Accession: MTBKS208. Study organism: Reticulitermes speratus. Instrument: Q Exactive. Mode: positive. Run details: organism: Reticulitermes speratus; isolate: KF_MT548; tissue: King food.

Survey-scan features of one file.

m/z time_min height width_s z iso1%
494.2349 55.35 2.4e4 51 - -
378.9779 55.40 5.3e4 46 - -
304.2769 55.40 4.8e4 41 - -
531.8536 55.40 4.0e4 42 - -
615.9118 55.40 3.6e4 28 - -
535.8252 55.40 3.3e4 17 - -
494.7496 55.40 2.7e4 31 - -
482.8980 55.40 2.6e4 30 - -
304.1987 55.43 6.4e4 13 - -
530.9029 55.43 6.0e4 36 - -
581.8301 55.43 5.2e4 25 - -
246.1337 55.43 4.5e4 53 - -
593.8097 55.43 4.1e4 25 - -
554.8693 55.43 3.5e4 32 - -
511.8475 55.43 3.5e4 16 - -
572.9080 55.43 3.4e4 46 - -
553.8586 55.43 3.2e4 25 - -
484.8979 55.43 3.1e4 41 - -
472.8412 55.43 3.0e4 48 - -
509.8484 55.43 3.0e4 18 - -
550.8753 55.43 2.9e4 29 - -
511.8721 55.43 2.9e4 35 - -
634.9606 55.43 2.6e4 59 - -
551.7987 55.43 2.1e4 56 - -
304.1888 55.45 9.3e4 31 1 19
304.2874 55.45 3.2e4 15 - -
577.8361 55.45 3.0e4 41 - -
451.8146 55.45 2.7e4 38 - -
467.8488 55.45 2.6e4 49 - -
272.1489 55.45 2.2e4 30 - -
253.2161 55.45 2.1e4 211 - -
427.8145 55.50 2.7e4 39 - -
521.7728 55.50 2.4e4 43 - -
567.9109 55.50 2.4e4 25 - -
470.8455 55.52 7.7e4 39 - -
379.0134 55.52 6.6e4 37 - -
556.8554 55.52 5.0e4 25 - -
598.8068 55.52 2.3e4 36 - -
286.2012 55.52 2.2e4 292 - -
344.1049 55.52 2.1e4 11 - -
244.0192 55.56 2.4e4 14 - -
304.2820 55.58 5.1e4 27 - -
243.1228 55.58 2.5e4 97 - -
287.2082 55.61 4.7e4 13 - -
377.8457 55.61 2.8e4 147 - -
239.1431 55.64 6.6e4 823 - -
287.2431 55.64 2.3e4 14 - -
416.3735 55.70 2.9e4 18 - -
263.0538 55.70 2.5e4 21 - -
311.8559 55.70 2.2e4 65 - -
269.2112 55.73 1.1e5 654 - -
746.5629 55.73 3.2e4 26 - -
336.2380 55.75 4.4e4 160 - -
335.2211 55.75 2.2e4 40 - -
304.3209 55.77 2.5e4 22 - -
374.3265 55.80 2.7e4 363 - -
389.1118 55.80 2.1e4 99 - -
305.2272 55.80 2.1e4 21 - -
304.2930 55.83 3.8e4 13 - -
301.2014 55.83 2.8e4 122 - -
304.1924 55.85 1.0e5 17 1 19
304.3097 55.85 6.8e4 8 - -
302.1966 55.85 2.5e4 17 - -
463.2288 55.93 2.4e4 53 - -
257.1747 55.93 2.3e4 20 - -
287.1758 55.93 2.2e4 11 - -
374.2904 55.96 2.8e4 70 - -
363.1729 55.96 2.6e4 17 - -
285.2210 56.01 2.2e4 75 - -
305.2689 56.03 3.7e4 116 - -
304.3235 56.03 2.5e4 10 - -
304.2818 56.05 3.3e4 25 - -
286.2172 56.08 2.1e4 35 - -
245.0952 56.11 6.0e4 265 - -
464.1267 56.11 3.5e4 321 - -
290.1956 56.14 2.3e4 81 - -
249.1483 56.14 2.1e4 74 - -
304.2718 56.16 1.0e5 275 - -
334.2220 56.16 2.5e4 97 - -
287.2431 56.16 2.5e4 37 - -
446.0068 56.16 2.3e4 105 - -
304.1910 56.19 7.4e4 19 - -
287.2083 56.21 3.8e4 55 - -
304.2871 56.25 3.0e4 12 - -
350.3266 56.25 2.5e4 164 - -
287.2004 56.27 3.1e4 44 - -
304.3176 56.27 2.3e4 7 - -
330.2640 56.27 2.2e4 114 - -
304.2248 56.30 8.0e4 93 - -
304.3131 56.30 5.7e4 22 - -
511.8473 56.30 2.9e4 42 - -
258.1703 56.30 2.2e4 111 - -
403.1108 56.32 2.4e4 34 - -
387.1018 56.32 2.1e4 25 - -
317.8752 56.34 2.2e4 41 - -
227.1277 56.40 3.4e4 127 - -
344.1049 56.45 2.1e4 12 - -
256.0869 56.48 3.7e4 22 - -
531.8535 56.50 4.3e4 41 - -
514.8447 56.50 3.0e4 14 - -
393.0656 56.50 3.0e4 37 - -
472.8411 56.50 2.6e4 54 - -
553.8586 56.50 2.5e4 18 - -
427.8146 56.50 2.2e4 40 - -
379.0133 56.54 8.5e4 38 - -
470.8454 56.54 7.7e4 37 - -
532.8990 56.54 2.3e4 20 - -
251.1642 56.57 3.4e4 64 - -
287.2004 56.57 3.2e4 18 - -
280.1754 56.57 2.5e4 206 - -
526.8753 56.57 2.1e4 21 - -
358.8350 56.57 2.1e4 23 - -
304.1867 56.60 4.2e4 9 - -
746.5628 56.60 2.8e4 26 - -
278.1019 56.60 2.5e4 29 - -
590.9272 56.60 2.2e4 73 - -
361.8717 56.60 2.1e4 23 - -
304.2768 56.62 4.3e4 26 - -
354.1152 56.62 3.9e4 161 - -
305.2359 56.62 2.7e4 9 - -
541.9476 56.62 2.4e4 17 - -
276.8711 56.62 2.2e4 90 - -
551.7987 56.62 2.1e4 45 - -
555.8538 56.65 1.1e5 18 1 22
569.9061 56.65 1.0e5 26 1 24
581.8305 56.65 5.1e4 34 - -
598.8069 56.65 3.4e4 17 - -
487.8720 56.65 3.2e4 45 - -
484.8979 56.65 2.9e4 18 - -
451.8145 56.65 2.8e4 34 - -
527.9067 56.65 2.6e4 25 - -
289.2369 56.65 2.1e4 40 - -
615.9119 56.65 2.1e4 34 - -
530.9029 56.68 6.1e4 37 1 24
403.0753 56.68 5.3e4 318 - -
554.8694 56.68 4.5e4 24 - -
593.8100 56.68 3.6e4 19 - -
570.4577 56.68 3.5e4 22 - -
511.8723 56.68 3.4e4 45 - -
415.1757 56.68 3.2e4 49 - -
467.8488 56.68 2.8e4 32 - -
595.8093 56.68 2.8e4 42 - -
528.9045 56.68 2.6e4 65 - -
550.8754 56.68 2.6e4 39 - -
535.8249 56.68 2.5e4 34 - -
631.9632 56.68 2.4e4 45 - -
494.7493 56.68 2.1e4 42 - -
304.2983 56.70 7.3e4 18 - -
304.2042 56.73 2.8e4 21 - -
290.2314 56.73 2.5e4 26 - -
304.3093 56.76 5.5e4 14 - -
422.1030 56.76 2.8e4 61 - -
494.2353 56.76 2.1e4 12 - -
304.1881 56.78 8.0e4 11 - -
422.2901 56.78 3.3e4 12 - -
304.2821 56.81 4.2e4 34 - -
304.3035 56.83 8.5e4 17 1 18
304.1987 56.83 6.5e4 12 - -
287.1674 56.83 2.4e4 11 - -
287.2746 56.83 2.1e4 38 - -
615.1807 56.89 2.1e4 90 - -
287.2082 56.91 2.8e4 16 - -
478.1780 56.94 2.8e4 17 - -
260.0558 56.94 2.4e4 70 - -
318.2632 56.94 2.1e4 20 - -
279.2318 56.97 2.3e4 93 - -
360.3107 56.99 2.4e4 158 - -
393.0654 56.99 2.1e4 31 - -
304.2989 57.01 5.7e4 8 - -
304.3176 57.01 3.7e4 17 - -
239.1278 57.01 3.1e4 51 - -
304.3087 57.04 8.5e4 12 - -
304.2249 57.06 6.5e4 38 - -
304.2819 57.06 3.0e4 12 - -
264.9083 57.09 2.3e4 51 - -
304.3028 57.11 7.7e4 14 - -
304.1892 57.11 7.4e4 7 - -
304.1993 57.11 6.2e4 9 - -
225.1485 57.11 3.3e4 81 - -
344.2877 57.11 2.1e4 23 - -
266.1232 57.14 2.5e4 247 - -
304.3140 57.19 3.0e4 17 - -
244.2271 57.19 2.4e4 26 - -
907.2604 57.27 2.9e4 236 - -
763.2188 57.27 2.6e4 34 - -
595.8090 57.27 2.2e4 18 - -
304.2931 57.29 3.6e4 10 - -
259.2051 57.32 2.2e4 29 - -
304.1945 57.37 7.5e4 17 - -
287.2083 57.47 4.1e4 11 - -
304.2820 57.47 3.8e4 39 - -
288.1804 57.47 2.8e4 192 - -
384.3470 57.47 2.7e4 97 - -
358.8350 57.51 2.5e4 29 - -
304.2980 57.53 5.6e4 27 - -
242.9456 57.53 2.5e4 43 - -
260.0558 57.53 2.3e4 13 - -
595.8091 57.53 2.2e4 15 - -
304.2874 57.55 3.4e4 17 - -
342.8612 57.55 2.6e4 57 - -
